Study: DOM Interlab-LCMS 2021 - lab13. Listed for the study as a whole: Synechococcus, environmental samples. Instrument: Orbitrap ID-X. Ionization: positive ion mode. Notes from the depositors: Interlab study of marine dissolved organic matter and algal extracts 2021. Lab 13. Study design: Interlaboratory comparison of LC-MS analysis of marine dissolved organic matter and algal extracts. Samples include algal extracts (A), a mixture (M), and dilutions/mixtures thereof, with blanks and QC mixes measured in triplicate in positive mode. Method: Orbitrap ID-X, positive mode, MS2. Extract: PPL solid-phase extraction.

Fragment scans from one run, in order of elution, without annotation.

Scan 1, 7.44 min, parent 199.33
55.99 25
61.09 8
93.16 15
94.17 22
95.18 17
97.06 18
98.17 18
115.09 40
118.08 12
120.21 44
121.22 22
122.23 100
123.20 19
124.21 40
136.08 18
136.26 19
140.25 29
146.25 46
146.85 9
146.86 8
146.86 5
154.11 9
159.12 18
164.17 5
164.28 56
170.27 18
171.27 21
182.31 58

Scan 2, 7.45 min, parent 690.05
173.54 2
176.28 17
177.29 2
206.32 4
234.34 2
601.89 1
601.94 25
602.00 1
602.95 11
605.79 1
690.05 100
690.19 1

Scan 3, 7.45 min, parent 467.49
81.11 72
91.11 13
117.15 8
139.17 21
140.18 16
141.19 60
153.21 15
173.55 8
183.16 8
183.25 15
219.17 100
220.18 8
275.37 7
309.28 6
357.49 6
371.52 7
401.41 10
417.57 6
432.60 8
433.58 10
449.46 31
449.63 6
450.47 8
450.63 7
451.61 12
467.49 64
467.62 17
467.66 12

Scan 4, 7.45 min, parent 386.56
231.33 40
245.36 31
259.35 31
263.39 30
273.38 46
277.38 32
291.41 63
305.44 34
309.44 33
319.43 55
323.47 43
333.46 31
337.46 72
351.49 100
369.52 63
386.62 54
386.65 30

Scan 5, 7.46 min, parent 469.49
81.11 69
91.11 11
115.14 6
117.15 7
139.17 20
140.18 14
141.19 66
153.21 14
173.55 5
183.25 17
221.17 100
222.18 10
275.37 7
311.28 7
391.53 5
403.41 11
421.57 6
434.58 6
434.62 7
435.56 6
435.60 12
451.46 32
452.47 9
452.61 6
452.64 7
453.62 7
469.49 68
469.63 6

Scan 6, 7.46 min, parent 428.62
275.36 31
317.45 43
335.44 51
335.48 51
349.51 36
353.47 38
363.47 45
363.50 66
367.50 34
377.53 51
381.50 58
381.53 54
395.53 71
395.56 100
413.55 53
413.59 51

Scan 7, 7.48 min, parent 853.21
94.36 4
95.74 5
96.15 5
100.95 6
112.06 6
115.51 5
115.67 6
121.56 5
121.90 6
127.36 6
127.50 6
151.01 7
151.22 7
155.14 7
158.09 6
166.13 8
173.54 100
173.55 17
301.32 8
301.42 10
323.72 8
350.77 9
394.05 8
419.63 10
442.37 10
853.17 10

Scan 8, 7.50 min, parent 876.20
94.61 4
109.38 5
111.41 5
133.23 7
143.99 6
149.38 7
173.54 100
173.55 20
201.33 7
219.32 10
231.59 8
241.13 8
246.09 8
266.39 8
282.26 9
405.60 9
425.61 8
476.63 9
526.72 11
859.13 9
876.26 15

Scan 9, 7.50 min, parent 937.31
94.99 5
100.21 7
109.93 5
111.45 5
112.61 5
112.73 5
114.34 5
116.19 6
130.03 6
137.74 7
138.62 6
147.63 7
149.26 6
156.16 7
173.54 21
173.55 100
180.46 7
182.77 9
215.32 9
270.11 9
308.96 9
394.24 9
465.63 10
624.48 9
776.02 9
789.01 10
882.79 9

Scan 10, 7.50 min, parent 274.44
85.11 1
91.14 3
107.19 4
111.15 10
115.15 3
119.20 8
133.23 8
143.23 3
147.23 6
151.26 10
161.26 35
171.25 4
179.28 84
189.28 32
197.31 10
207.31 57
225.34 100
239.36 5

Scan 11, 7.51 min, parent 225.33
55.07 15
69.10 3
83.13 11
85.04 4
85.11 4
91.14 16
95.14 12
105.17 19
109.17 11
111.15 29
118.10 3
119.20 22
123.17 3
133.23 25
144.14 3
147.23 15
151.26 20
161.26 56
165.25 20
179.28 100
189.28 25
193.24 3
207.31 26
225.33 14

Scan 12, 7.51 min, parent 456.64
303.42 27
317.45 27
331.45 27
345.48 35
349.47 31
363.50 48
377.53 29
381.53 25
391.53 61
395.56 26
405.56 43
409.55 63
423.55 27
423.58 100
423.62 33
441.61 59

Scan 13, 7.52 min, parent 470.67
81.11 70
141.17 16
141.19 68
221.17 37
222.18 18
223.17 48
357.49 38
361.49 31
375.52 59
385.51 29
389.55 46
393.54 33
403.54 65
403.57 28
407.57 35
417.57 43
417.60 42
421.57 64
435.60 100
435.63 54
453.46 26
453.62 68
453.66 28
470.50 35
470.67 28
470.70 17

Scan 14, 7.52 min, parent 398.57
257.37 30
261.37 28
271.36 31
275.40 37
285.39 32
303.42 64
317.45 34
321.45 46
331.45 38
335.48 46
349.47 66
363.50 100
363.54 44
381.53 92
381.57 31
398.58 44
398.66 21

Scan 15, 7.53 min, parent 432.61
259.35 38
277.38 36
305.40 58
319.43 50
323.43 44
333.43 37
337.46 76
351.49 43
355.49 43
365.48 88
365.52 36
369.52 35
379.51 41
383.51 81
397.54 100
432.63 38
432.67 36
432.70 75

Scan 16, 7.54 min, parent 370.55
233.31 39
261.37 40
275.36 40
275.40 76
289.43 44
293.39 48
293.43 57
303.42 44
307.46 50
317.45 42
321.42 46
321.45 76
335.44 45
335.48 100
353.47 64
353.51 94

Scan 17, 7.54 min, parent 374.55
163.20 18
205.29 22
219.32 25
233.35 23
247.34 33
261.37 31
265.33 13
265.37 22
279.40 45
297.43 31
307.42 49
311.46 26
321.45 28
325.45 42
339.48 58
357.51 29
374.60 100
374.64 38

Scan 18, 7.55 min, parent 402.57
173.54 39
231.33 42
234.38 36
249.36 40
277.38 53
291.41 48
295.41 45
305.40 40
309.44 78
319.43 45
337.46 80
341.50 41
355.49 72
363.50 38
369.52 100
372.51 38

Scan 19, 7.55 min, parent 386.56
205.29 51
233.31 47
275.40 54
293.39 70
293.43 69
303.42 49
307.46 52
311.42 68
321.42 54
321.45 82
335.48 57
339.44 77
339.48 67
353.47 81
353.51 100
371.50 54

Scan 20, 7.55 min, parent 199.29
55.07 4
74.17 6
79.13 6
93.16 7
95.18 3
97.16 17
111.19 5
115.09 1
121.18 5
121.22 5
123.20 3
125.18 14
135.21 2
139.21 100
163.27 3
167.24 84
181.30 6
199.31 3

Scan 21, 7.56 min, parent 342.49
163.24 30
205.29 30
233.31 35
247.34 41
250.36 46
265.37 48
279.40 41
282.41 39
293.39 41
307.42 37
307.46 68
310.44 64
325.45 62
325.49 49
342.58 100
342.60 40

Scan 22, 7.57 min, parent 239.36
69.10 2
85.11 100
95.18 31
97.16 31
107.19 37
121.18 18
123.17 5
125.22 75
137.23 55
139.21 29
153.24 17
155.26 17
161.26 31
163.24 27
179.28 51
197.31 24
203.31 20
221.34 48
239.36 39

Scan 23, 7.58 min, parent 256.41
85.11 22
93.16 15
95.18 20
107.19 15
109.21 15
121.18 16
125.22 23
137.23 27
139.21 100
161.26 24
173.54 39
179.28 29
193.24 10
196.33 19
197.31 14
221.34 30
239.36 54
256.46 29

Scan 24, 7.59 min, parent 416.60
102.16 29
261.37 39
271.37 27
275.40 35
289.39 42
303.42 47
307.42 29
321.45 67
335.48 37
339.48 46
349.47 66
353.51 46
363.50 42
367.50 76
381.53 100
399.56 62
416.68 31
416.69 29

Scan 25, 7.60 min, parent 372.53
217.30 53
235.33 44
249.36 51
263.35 47
277.38 98
277.42 45
295.41 73
305.40 61
305.44 47
309.44 59
323.43 100
337.46 89
337.50 85
355.49 88
355.53 48
372.62 93

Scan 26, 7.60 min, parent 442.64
315.44 29
329.46 48
333.46 30
347.49 47
361.52 36
365.52 28
375.52 62
379.55 33
389.55 49
393.51 40
393.54 56
407.54 42
407.57 100
425.57 35
425.60 70
442.65 33

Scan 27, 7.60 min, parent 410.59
273.38 17
287.41 22
315.44 29
315.47 17
329.46 19
333.46 30
343.46 25
347.49 31
361.49 36
375.52 51
375.55 34
378.53 17
393.54 64
393.58 26
393.66 96
410.59 37
410.64 100

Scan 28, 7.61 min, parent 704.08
81.76 1
83.13 1
118.83 1
120.34 1
147.23 1
155.22 1
173.54 12
175.23 1
189.28 1
190.31 9
220.35 13
221.36 1
224.13 1
248.37 8
249.38 1
285.36 1
311.42 1
332.19 1
349.51 1
358.13 1
395.49 1
485.63 1
512.71 1
615.98 15
616.98 10
704.02 3
704.08 100

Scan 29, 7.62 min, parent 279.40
135.21 5
141.23 28
145.24 6
149.17 5
159.24 8
173.27 7
177.27 7
201.25 12
201.29 8
205.29 7
219.27 40
219.32 14
220.28 2
233.35 5
247.34 8
261.41 5
279.37 100
279.40 12
279.43 6
279.47 7

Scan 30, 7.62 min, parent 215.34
55.07 1
69.14 45
71.12 11
95.18 21
97.16 55
101.20 41
109.17 6
109.21 6
113.21 20
119.20 21
123.20 9
129.22 100
137.23 22
147.23 7
155.26 64
165.25 15
197.31 16

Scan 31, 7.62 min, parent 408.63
173.54 13
299.42 11
313.45 13
331.45 12
331.48 15
345.48 12
345.51 15
355.51 11
359.51 13
373.50 13
373.53 21
391.53 18
391.56 36
408.57 24
408.61 25
408.64 100
408.68 9

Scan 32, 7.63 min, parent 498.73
371.52 28
385.55 37
389.51 27
403.54 43
403.57 39
417.57 30
421.57 33
431.56 31
431.60 55
445.63 54
445.66 23
449.59 52
449.63 50
463.62 69
463.66 100
463.69 21
464.62 35
464.66 34
481.65 50
481.68 58
482.65 31
482.69 25
498.69 24
498.73 19

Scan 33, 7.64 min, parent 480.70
367.52 33
385.51 35
385.55 49
399.58 33
403.54 32
403.57 39
413.57 40
417.57 39
417.60 39
427.60 35
431.56 35
431.60 40
445.59 55
445.63 100
445.66 31
449.59 30
462.67 25
463.62 65
463.66 86
464.66 34
480.66 49
480.70 52
480.74 28
480.77 54

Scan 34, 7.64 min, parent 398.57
114.20 33
242.41 50
287.41 45
305.40 36
305.44 47
319.47 40
323.43 42
323.47 32
333.46 58
347.49 37
351.46 43
351.49 68
365.48 42
365.52 100
383.51 47
383.55 58

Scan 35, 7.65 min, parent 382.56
245.36 37
259.39 32
273.38 33
287.41 40
301.44 31
305.40 28
305.44 47
315.44 36
319.47 44
333.46 53
347.49 89
350.47 31
350.51 28
365.49 36
365.52 100
382.56 37
382.65 48

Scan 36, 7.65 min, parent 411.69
98.19 2
115.15 1
201.31 3
244.45 2
258.44 3
262.48 2
299.42 2
317.45 2
331.48 2
345.48 2
349.51 2
359.50 2
363.50 2
375.64 5
377.53 5
393.66 33
394.67 8
395.53 2
395.56 4
411.69 100

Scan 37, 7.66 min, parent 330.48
109.17 23
142.23 59
165.25 29
189.24 6
231.29 7
235.33 19
245.36 21
253.36 19
263.39 38
267.39 15
270.36 17
277.42 17
281.38 20
295.45 22
313.44 18
313.47 15
330.53 16
330.57 100

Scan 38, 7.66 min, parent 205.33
59.11 27
69.07 4
69.10 5
74.87 3
85.11 7
87.13 14
90.97 3
91.14 11
105.17 13
117.19 12
119.20 17
122.85 3
131.22 18
145.21 10
145.24 40
159.27 20
163.27 10
163.81 3
173.54 42
177.30 12
187.30 22
200.13 3
205.29 19
205.33 100

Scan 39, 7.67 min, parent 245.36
55.07 9
79.13 10
93.16 18
107.19 29
111.15 13
121.22 22
131.22 16
135.21 12
139.25 18
146.84 3
149.24 37
167.27 100
185.28 12
195.30 22
213.32 10
231.35 15
245.36 22
245.40 10

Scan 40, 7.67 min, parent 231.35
55.07 7
55.11 2
79.13 3
83.17 5
93.16 30
95.18 2
111.15 2
111.19 22
115.15 2
121.18 12
139.21 100
149.21 1
153.24 4
157.24 1
167.24 58
171.27 4
185.26 3
199.29 5

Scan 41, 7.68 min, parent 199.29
55.07 17
55.11 5
57.09 20
79.13 7
83.17 8
93.16 26
107.19 4
111.15 8
111.19 29
115.15 3
121.18 9
121.22 5
135.25 4
139.21 100
145.24 4
163.27 15
167.24 38
181.30 9

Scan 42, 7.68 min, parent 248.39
55.07 4
83.17 3
85.04 4
93.16 19
95.18 1
111.19 15
115.15 2
121.18 10
126.11 1
139.21 100
144.14 1
153.24 4
157.24 2
167.24 85
171.27 7
185.26 4
199.29 30
207.31 2
216.28 1
248.37 2
248.41 3

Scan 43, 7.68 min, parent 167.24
55.07 59
55.11 15
57.02 2
69.10 1
79.13 8
83.13 6
83.17 22
85.04 18
91.14 6
93.16 17
95.14 6
103.07 4
107.19 8
111.15 17
111.19 40
121.10 2
121.18 9
125.22 4
126.11 3
129.18 7
139.21 100
144.14 2
167.24 24
167.27 14

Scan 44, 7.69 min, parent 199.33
55.07 16
55.11 4
57.09 19
79.13 6
83.17 10
93.16 28
107.19 4
111.15 7
111.19 28
115.15 3
121.18 9
121.22 5
135.25 5
139.21 100
149.21 4
163.27 13
167.24 39
181.30 8

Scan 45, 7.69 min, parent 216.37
57.09 50
74.05 2
79.13 12
81.15 7
93.16 10
105.17 7
107.19 12
109.17 10
114.91 1
118.97 2
121.22 17
125.22 6
135.25 19
139.21 8
145.25 14
145.89 2
146.84 2
146.85 3
146.86 2
146.87 2
147.88 2
163.27 76
181.30 100
184.98 2
199.33 29
216.39 9

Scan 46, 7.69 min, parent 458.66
333.46 41
347.49 41
361.49 30
365.49 49
365.52 45
375.52 34
379.51 35
383.51 31
393.51 50
393.54 72
407.57 50
411.54 46
411.57 65
425.57 60
425.60 100
443.63 30

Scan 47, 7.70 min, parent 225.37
67.12 15
81.15 21
85.04 9
93.16 15
95.18 39
105.17 19
107.19 33
109.21 23
118.10 6
119.20 22
123.17 8
123.20 95
137.23 37
144.14 5
147.26 32
149.24 28
165.25 21
165.29 17
167.27 51
193.24 5
225.37 100

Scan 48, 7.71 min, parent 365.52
157.26 31
173.54 32
231.33 38
245.36 31
259.39 34
273.38 34
287.41 56
303.46 36
305.44 35
331.48 52
334.46 48
347.49 46
349.47 34
349.51 57
365.48 43
365.52 100

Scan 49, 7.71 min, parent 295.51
91.14 11
117.19 13
148.26 22
161.26 4
175.25 4
189.28 4
202.35 5
203.31 4
203.36 4
217.34 4
235.33 4
264.39 4
277.42 3
295.45 5
295.51 100
295.54 3

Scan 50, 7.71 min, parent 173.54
67.12 14
73.90 4
74.17 61
95.18 58
100.17 21
105.17 11
116.14 5
119.20 16
129.20 13
131.22 19
143.23 30
145.24 17
158.27 46
173.27 18
173.30 100
173.34 8
173.54 8
173.55 23

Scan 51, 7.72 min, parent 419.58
149.17 18
155.22 15
173.54 23
265.37 15
293.39 15
313.45 14
325.45 16
341.48 16
353.47 22
359.50 15
371.50 20
387.53 14
401.56 21
403.58 19
419.55 100
419.59 73
419.63 18
419.67 36
419.71 36
